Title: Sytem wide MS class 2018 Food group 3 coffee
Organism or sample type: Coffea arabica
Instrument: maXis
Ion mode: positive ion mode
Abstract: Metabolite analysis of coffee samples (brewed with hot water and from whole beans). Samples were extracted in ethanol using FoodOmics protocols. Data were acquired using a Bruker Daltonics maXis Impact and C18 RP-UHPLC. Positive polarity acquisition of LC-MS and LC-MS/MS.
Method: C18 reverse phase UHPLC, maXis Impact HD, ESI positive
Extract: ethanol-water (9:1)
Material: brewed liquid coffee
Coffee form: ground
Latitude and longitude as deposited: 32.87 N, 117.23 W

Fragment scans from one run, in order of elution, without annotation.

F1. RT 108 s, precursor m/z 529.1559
productMz: [117.0348, 135.0432, 145.0274, 163.0388, 164.0436, 293.1004, 526.2047, 527.1839]
intensity: [4, 11, 14, 100, 15, 3, 6, 4]

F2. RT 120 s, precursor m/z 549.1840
productMz: [135.0442, 138.0666, 163.0394, 164.0424, 195.0881, 196.0907]
intensity: [1, 5, 26, 3, 100, 11]

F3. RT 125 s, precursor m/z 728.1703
productMz: [163.0390, 164.0429, 185.0201, 195.0873, 197.0405, 215.0536, 355.1017, 359.0733, 374.0751, 377.0849, 378.0880, 405.0714, 411.0602, 429.0727, 551.1248, 567.1041, 585.1140, 586.1168]
intensity: [39, 4, 1, 1, 1, 2, 4, 2, 8, 100, 13, 2, 3, 3, 1, 2, 4, 2]

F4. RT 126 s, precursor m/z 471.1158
productMz: [117.0326, 135.0451, 138.0617, 145.0295, 163.0394, 164.0426, 195.0884, 196.0891, 213.0063, 231.0196, 249.0316, 255.0178, 273.0302, 315.0622, 323.0432, 387.0601, 411.0622, 429.0724]
intensity: [4, 14, 7, 11, 100, 11, 26, 9, 8, 6, 6, 6, 8, 7, 7, 4, 11, 20]

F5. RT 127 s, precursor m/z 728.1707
productMz: [163.0392, 164.0416, 185.0225, 195.0881, 215.0534, 355.0997, 359.0723, 374.0779, 377.0850, 378.0877, 379.0906, 393.0501, 411.0614, 429.0703, 551.1240, 551.6245, 567.1019, 585.1139]
intensity: [38, 4, 2, 2, 3, 2, 2, 7, 100, 13, 2, 2, 2, 3, 2, 1, 2, 5]

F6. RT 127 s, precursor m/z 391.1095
productMz: [110.0722, 135.0433, 138.0668, 139.0687, 145.0295, 163.0397, 195.0879, 196.0916, 197.0922, 273.0291]
intensity: [1, 1, 17, 1, 1, 4, 100, 10, 1, 1]

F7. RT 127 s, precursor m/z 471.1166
productMz: [117.0317, 135.0446, 145.0298, 163.0392, 164.0422, 195.0874, 196.0909, 213.0070, 231.0175, 249.0312, 255.0166, 273.0294, 323.0482, 369.0469, 393.0504, 411.0613, 429.0717, 430.0760]
intensity: [4, 9, 16, 100, 14, 30, 4, 5, 9, 4, 7, 8, 4, 4, 8, 12, 20, 4]

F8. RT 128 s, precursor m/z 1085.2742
productMz: [163.0387, 164.0429, 374.0770, 375.0784, 377.0847, 378.0877, 379.0921, 551.1242, 551.6248, 552.1272, 552.6295, 585.1155, 731.1877, 747.1453, 748.1442, 763.1144]
intensity: [21, 2, 22, 2, 100, 20, 3, 25, 15, 5, 2, 3, 1, 6, 3, 1]

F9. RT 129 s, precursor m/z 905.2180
productMz: [163.0389, 164.0403, 195.0882, 283.0603, 343.0853, 374.0762, 375.0806, 411.0599, 429.0706, 517.1292, 551.1240, 551.6259, 552.1292, 567.0972, 585.1115, 586.1202, 747.1459, 748.1461]
intensity: [100, 6, 41, 7, 4, 53, 7, 5, 5, 6, 33, 19, 9, 7, 18, 4, 23, 11]

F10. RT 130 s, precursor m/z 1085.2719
productMz: [163.0396, 164.0439, 355.1025, 374.0759, 375.0788, 377.0844, 378.0877, 379.0886, 551.1243, 551.6251, 552.1278, 552.6270, 553.1171, 585.1113, 731.1868, 747.1436, 748.1509, 763.1181]
intensity: [28, 3, 2, 21, 2, 100, 18, 3, 20, 12, 4, 2, 1, 4, 2, 10, 4, 1]

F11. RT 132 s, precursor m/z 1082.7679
productMz: [163.0393, 164.0427, 355.1039, 374.0758, 377.0847, 378.0889, 379.0882, 551.1249, 551.6251, 552.1284, 585.1133, 731.1801, 747.1441, 748.1519, 749.1483]
intensity: [26, 2, 3, 8, 100, 15, 3, 6, 3, 2, 3, 1, 8, 3, 1]

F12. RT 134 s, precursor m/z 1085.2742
productMz: [163.0393, 164.0426, 177.0556, 355.1039, 359.0756, 374.0807, 377.0848, 378.0885, 379.0894, 551.1231, 551.6231, 585.1158, 747.1431, 748.1473]
intensity: [19, 2, 1, 1, 1, 3, 100, 20, 2, 3, 1, 1, 8, 3]

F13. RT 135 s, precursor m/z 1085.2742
productMz: [163.0395, 164.0427, 177.0559, 355.1003, 374.0764, 377.0849, 378.0886, 379.0899, 551.1248, 551.6257, 585.1163, 747.1448, 748.1476]
intensity: [17, 2, 1, 1, 3, 100, 19, 3, 2, 1, 1, 8, 3]

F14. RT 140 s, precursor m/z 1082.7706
productMz: [163.0394, 164.0420, 197.0482, 355.1009, 359.0789, 374.0760, 377.0844, 378.0882, 379.0884, 551.6198, 585.1089, 731.1797, 747.1457, 748.1508]
intensity: [23, 1, 1, 4, 2, 2, 100, 12, 2, 1, 1, 2, 6, 2]

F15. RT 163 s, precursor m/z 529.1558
productMz: [117.0328, 135.0446, 138.0642, 145.0284, 146.0333, 163.0392, 164.0431, 177.0533, 181.0499, 194.0867, 195.0874, 196.0904, 247.0571, 337.1017]
intensity: [3, 9, 3, 9, 2, 100, 11, 3, 3, 2, 37, 3, 2, 2]

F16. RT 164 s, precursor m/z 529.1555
productMz: [117.0341, 135.0457, 138.0652, 145.0297, 146.0363, 163.0392, 164.0444, 181.0494, 195.0887, 196.0924, 482.1900]
intensity: [4, 10, 3, 7, 2, 100, 12, 2, 40, 3, 2]

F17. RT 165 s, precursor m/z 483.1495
productMz: [111.0413, 129.0565, 135.0451, 139.0383, 145.0310, 163.0388, 164.0429, 247.0575]
intensity: [4, 4, 11, 6, 7, 100, 10, 17]

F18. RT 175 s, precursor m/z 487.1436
productMz: [135.0451, 145.0280, 163.0390, 164.0429, 195.0867, 197.1300, 257.0817, 298.1075, 327.1306, 328.1351, 361.1387, 485.1671]
intensity: [4, 5, 100, 13, 6, 4, 3, 3, 27, 4, 3, 5]

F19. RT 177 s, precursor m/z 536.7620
productMz: [110.0716, 137.0242, 163.0397, 166.0967, 240.0958, 242.0557, 255.0642, 265.0532, 283.0599, 284.0644, 288.1754, 301.0682, 307.1768, 324.2024, 325.0719, 325.2003, 326.0699, 536.7637]
intensity: [14, 26, 36, 13, 16, 11, 29, 13, 100, 17, 10, 17, 14, 10, 51, 9, 13, 9]

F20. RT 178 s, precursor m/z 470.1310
productMz: [84.0450, 86.0989, 110.0707, 117.0326, 135.0426, 145.0287, 160.0747, 163.0392, 164.0436, 166.1020, 195.0875, 195.1115, 221.1018, 239.1077, 288.1768, 307.1761, 308.1671, 467.1839]
intensity: [6, 7, 10, 6, 18, 24, 13, 100, 11, 10, 8, 6, 8, 5, 6, 11, 5, 7]

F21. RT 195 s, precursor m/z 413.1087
productMz: [117.0334, 135.0439, 145.0298, 147.0421, 158.0829, 159.0445, 163.0400, 164.0417, 173.0616, 177.0553, 181.0526, 183.0446, 201.0535, 219.0650, 232.1000, 244.0982, 287.1050, 411.1570]
intensity: [5, 9, 13, 4, 4, 7, 100, 12, 7, 3, 3, 3, 6, 14, 3, 2, 3, 6]

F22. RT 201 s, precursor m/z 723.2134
productMz: [145.0282, 163.0406, 177.0547, 178.0589, 197.0435, 215.0540, 233.0441, 283.0649, 297.0757, 298.0829, 339.0871, 357.1001, 373.0891, 391.1009, 392.1041, 443.0869, 531.1441, 599.1280]
intensity: [11, 23, 83, 8, 6, 6, 7, 6, 41, 11, 15, 13, 9, 100, 9, 10, 5, 11]

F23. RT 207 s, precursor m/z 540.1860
productMz: [163.0383, 164.0420, 177.0538, 186.0936, 188.0700, 224.1400, 337.0982, 350.1030, 366.1353, 367.1320, 494.1830, 495.1842, 522.1754, 523.1736, 537.1909, 538.1689, 538.2051, 540.1865]
intensity: [52, 9, 14, 7, 21, 10, 10, 24, 41, 10, 26, 10, 48, 13, 7, 16, 21, 100]

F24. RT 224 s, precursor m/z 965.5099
productMz: [127.0391, 145.0497, 163.0603, 211.1483, 229.1223, 239.1797, 240.1831, 257.1546, 257.1901, 267.1740, 285.1851, 286.1882, 287.1915, 303.1956, 304.1993, 325.1135, 429.2263, 447.2392]
intensity: [1, 5, 4, 2, 5, 8, 1, 4, 2, 3, 100, 22, 2, 43, 9, 2, 2, 2]

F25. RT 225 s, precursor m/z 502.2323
productMz: [137.0602, 147.0459, 163.0411, 164.0424, 170.0316, 200.0418, 219.0136, 229.1290, 239.1817, 243.1076, 261.1093, 285.1850, 311.0916, 437.1831, 499.1642, 499.2086, 500.1657, 500.2186]
intensity: [18, 26, 71, 19, 20, 19, 26, 16, 17, 25, 22, 100, 19, 21, 17, 22, 28, 35]

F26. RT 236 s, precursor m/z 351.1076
productMz: [111.0448, 117.0354, 134.0382, 137.0620, 145.0287, 146.0329, 149.0591, 150.0951, 163.0419, 177.0550, 178.0568, 178.0917, 179.0582, 202.0878, 246.0762]
intensity: [3, 14, 4, 2, 69, 5, 12, 2, 5, 100, 9, 2, 3, 3, 2]

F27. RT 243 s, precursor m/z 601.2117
productMz: [109.0304, 127.0373, 135.0435, 145.0283, 145.0500, 163.0390, 164.0428, 189.0567, 229.1072, 245.0825, 247.1187, 255.0651, 337.0932, 409.1429, 598.2097, 599.2265, 599.2628, 601.2123]
intensity: [4, 4, 6, 7, 6, 100, 11, 5, 20, 7, 9, 6, 5, 4, 6, 5, 5, 5]

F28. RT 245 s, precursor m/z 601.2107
productMz: [127.0415, 135.0457, 145.0296, 163.0394, 164.0430, 177.0554, 189.0576, 201.0579, 216.1029, 229.1080, 244.0962, 245.0823, 247.1157, 337.1020, 598.1896, 598.2242, 599.1970, 599.2415]
intensity: [6, 5, 9, 100, 9, 3, 3, 3, 4, 16, 4, 15, 4, 3, 6, 6, 6, 5]

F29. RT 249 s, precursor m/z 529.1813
productMz: [86.0968, 110.0731, 135.0455, 145.0270, 147.0446, 163.0388, 164.0423, 175.0408, 177.0563, 180.0659, 242.0827, 257.0847, 268.0967, 338.0982, 355.0728, 526.2145, 527.1512, 527.2185]
intensity: [5, 5, 8, 11, 5, 100, 8, 5, 28, 5, 5, 5, 5, 6, 5, 8, 7, 6]

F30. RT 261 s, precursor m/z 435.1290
productMz: [81.0348, 119.0490, 147.0439, 148.0481, 163.0378, 175.0386, 176.0432, 193.0503, 197.0604, 201.0548, 215.0721, 225.0553, 229.0951, 243.0649, 244.0696, 370.1732, 433.1535, 433.2131]
intensity: [28, 16, 40, 5, 11, 100, 8, 47, 7, 12, 7, 6, 5, 80, 12, 10, 6, 5]

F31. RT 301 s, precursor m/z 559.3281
productMz: [86.0971, 145.0323, 147.0451, 152.1102, 163.0766, 177.0560, 180.1062, 191.0708, 192.0732, 193.0745, 195.0816, 199.1791, 247.1300, 293.1896, 294.1936, 449.2366, 556.2245]
intensity: [11, 8, 4, 4, 7, 10, 4, 100, 9, 4, 4, 5, 8, 4, 4, 5, 6]

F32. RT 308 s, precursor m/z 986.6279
productMz: [163.0378, 986.6295]
intensity: [10, 100]

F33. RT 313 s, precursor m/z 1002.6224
productMz: [331.1689, 524.2272, 760.4525, 1000.4010, 1002.6197]
intensity: [6, 5, 5, 5, 100]

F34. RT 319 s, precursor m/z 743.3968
productMz: [70.0665, 86.0988, 156.1048, 183.1487, 184.1536, 211.1441, 212.1477, 219.1342, 281.1501, 282.1566, 298.1776, 316.1877, 317.1855, 400.2219, 428.2157, 463.2591, 525.2600, 526.2751]
intensity: [11, 5, 6, 72, 8, 50, 8, 11, 94, 14, 6, 100, 10, 6, 23, 6, 13, 6]

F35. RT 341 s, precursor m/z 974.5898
productMz: [974.5916]
intensity: [100]

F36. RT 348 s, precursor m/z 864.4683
productMz: [703.4344, 704.4347, 731.4332, 864.4686]
intensity: [7, 3, 4, 100]

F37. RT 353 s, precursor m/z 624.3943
productMz: [331.9538, 351.9610, 393.9706, 413.9760, 415.9730, 455.9874, 475.9927, 477.9877, 540.0053, 541.0093, 558.0163, 622.0287]
intensity: [2, 1, 3, 2, 1, 2, 3, 5, 13, 1, 4, 100]

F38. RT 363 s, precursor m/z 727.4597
productMz: [157.1342, 185.1314, 245.1844, 295.1641, 296.1693, 313.1784, 314.1794, 366.2421, 384.2473, 385.2545, 394.2371, 395.2374, 412.2433, 413.2471, 414.2517, 483.2828, 484.2838, 596.3655]
intensity: [15, 8, 6, 20, 12, 44, 6, 11, 12, 6, 64, 18, 100, 39, 5, 98, 39, 8]

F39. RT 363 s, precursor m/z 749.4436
productMz: [523.2787, 590.3528, 618.3565, 636.3578, 637.3730, 638.3627, 705.4205, 731.4294, 749.4415]
intensity: [2, 2, 2, 12, 4, 1, 1, 1, 100]

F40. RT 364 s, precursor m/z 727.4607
productMz: [72.0824, 86.0977, 157.1341, 184.1348, 185.1285, 245.1862, 295.1671, 313.1763, 314.1822, 366.2402, 384.2513, 394.2347, 395.2354, 412.2450, 413.2461, 483.2822, 484.2841, 596.3715]
intensity: [9, 7, 7, 5, 6, 7, 29, 61, 7, 7, 11, 73, 17, 100, 21, 68, 20, 5]

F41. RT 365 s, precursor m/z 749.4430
productMz: [338.2022, 523.2734, 590.3477, 591.3655, 592.3314, 636.3560, 637.3562, 638.3691, 705.4102, 731.4271, 749.4423]
intensity: [1, 3, 4, 1, 2, 15, 8, 2, 1, 2, 100]

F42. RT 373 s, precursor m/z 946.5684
productMz: [832.4680, 946.5700]
intensity: [9, 100]

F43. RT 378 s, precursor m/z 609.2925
productMz: [107.0859, 119.0865, 120.0905, 129.0559, 133.0652, 135.0809, 136.0851, 138.0693, 147.0656, 194.1205, 195.0872, 196.0915, 281.1360, 415.2132, 437.1949]
intensity: [3, 41, 5, 2, 3, 18, 3, 5, 4, 4, 100, 8, 5, 4, 4]

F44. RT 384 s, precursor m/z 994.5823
productMz: [313.1735, 394.2351, 395.2328, 399.2305, 412.2440, 413.2468, 483.2799, 484.2870, 512.3054, 513.3148, 583.3478, 596.3672, 597.3694, 709.4472]
intensity: [16, 23, 13, 8, 66, 17, 100, 33, 30, 5, 16, 41, 17, 6]

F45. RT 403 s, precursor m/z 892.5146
productMz: [745.4502, 746.4471, 892.5136]
intensity: [7, 4, 100]

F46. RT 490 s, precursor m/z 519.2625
productMz: [251.0488, 307.1122, 308.1124, 363.1754, 419.2369, 519.2606]
intensity: [8, 8, 4, 12, 6, 100]

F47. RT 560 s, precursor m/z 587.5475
productMz: [161.0599, 265.1268, 265.1581, 293.1515, 558.0097, 587.5508]
intensity: [7, 5, 12, 5, 5, 100]

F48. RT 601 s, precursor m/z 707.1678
productMz: [344.7973, 707.1670]
intensity: [3, 100]

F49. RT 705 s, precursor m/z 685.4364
productMz: [685.4355]
intensity: [100]

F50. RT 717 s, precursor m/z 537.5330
productMz: [195.9708, 281.2988, 282.2797, 283.2800, 299.3075]
intensity: [4, 12, 100, 17, 23]

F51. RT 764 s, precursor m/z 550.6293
productMz: [298.3523, 550.6299]
intensity: [3, 100]

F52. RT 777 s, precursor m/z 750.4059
productMz: [317.8792, 709.3800, 710.3817, 711.3782, 712.3868, 713.3928, 750.4060]
intensity: [4, 100, 52, 48, 17, 4, 4]

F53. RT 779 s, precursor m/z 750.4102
productMz: [295.8939, 317.8744, 693.3438, 695.3546, 709.3810, 710.3855, 711.3806, 712.3845, 713.3768]
intensity: [2, 3, 3, 2, 100, 50, 57, 17, 3]

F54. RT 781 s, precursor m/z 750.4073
productMz: [295.8959, 653.3260, 693.3472, 695.3446, 709.3807, 710.3831, 711.3799, 712.3834, 713.3890]
intensity: [1, 1, 2, 1, 100, 51, 45, 17, 2]

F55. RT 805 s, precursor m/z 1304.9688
productMz: [622.0278, 701.9615, 702.9625, 703.9598, 704.9648, 705.9725, 711.9514, 713.9439, 1304.9624]
intensity: [9, 100, 17, 46, 7, 3, 9, 3, 17]

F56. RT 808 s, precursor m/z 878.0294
productMz: [275.0210, 277.0190, 622.0345, 681.9644, 701.9617, 702.9647, 703.9580, 704.9641, 711.9594, 713.9642, 878.0403]
intensity: [7, 5, 9, 6, 100, 15, 30, 5, 9, 4, 15]

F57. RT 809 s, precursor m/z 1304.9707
productMz: [622.0276, 623.0237, 701.9637, 702.9619, 703.9581, 704.9697, 711.9640, 1304.9711]
intensity: [12, 4, 100, 11, 46, 10, 12, 15]

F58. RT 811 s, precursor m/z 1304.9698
productMz: [622.0300, 701.9604, 702.9623, 703.9606, 704.9467, 711.9612, 713.9829, 1304.9722]
intensity: [10, 100, 12, 41, 4, 8, 4, 8]

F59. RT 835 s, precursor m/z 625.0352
productMz: [331.9538, 351.9599, 393.9708, 413.9762, 415.9730, 455.9868, 475.9926, 477.9904, 540.0056, 541.0077, 558.0159, 622.0289, 623.0314]
intensity: [2, 1, 2, 2, 2, 2, 3, 5, 11, 2, 4, 100, 18]
